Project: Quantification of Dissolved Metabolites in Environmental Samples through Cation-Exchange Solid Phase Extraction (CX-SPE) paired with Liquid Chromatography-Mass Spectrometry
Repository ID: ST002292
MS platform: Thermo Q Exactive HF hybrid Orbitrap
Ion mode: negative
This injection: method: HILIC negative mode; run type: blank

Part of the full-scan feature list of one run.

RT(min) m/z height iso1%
16.99 136.051 4.8e5 -
16.99 90.009 3.6e5 -
17.03 100.985 6.1e5 -
17.04 61.987 1.2e6 -
17.11 122.035 4.3e5 -
17.21 116.928 3.1e6 -
17.21 194.906 1.3e6 -
17.21 61.987 1.1e6 -
17.21 134.894 3.7e5 -
17.22 92.024 4.5e5 -
17.26 61.987 1.1e6 -
17.34 61.987 1.1e6 -
17.35 122.035 4.0e5 -
17.63 61.987 1.1e6 -
17.70 96.976 3.5e5 -
17.86 122.967 3.5e5 -
17.95 61.987 1.2e6 -
17.98 95.979 4.8e5 -
18.05 109.040 1.8e6 -
18.05 122.035 5.3e5 7
18.05 82.029 4.4e5 -
18.05 90.009 3.8e5 -
18.23 61.987 1.2e6 -
18.42 61.987 1.1e6 -
18.42 96.976 3.6e5 -
18.56 80.964 6.4e5 -
18.59 61.987 1.3e6 -
18.59 100.985 6.0e5 -
18.60 122.035 5.2e5 -
18.60 82.029 4.9e5 -
18.67 61.987 1.2e6 -
18.67 95.979 4.4e5 -
18.73 80.964 5.4e5 -
18.77 61.987 1.3e6 -
18.87 122.035 5.7e5 -
18.90 80.964 4.6e5 -
19.13 122.035 5.2e5 -
19.26 122.035 4.4e5 -
19.34 61.987 1.2e6 -
19.34 100.985 6.4e5 -
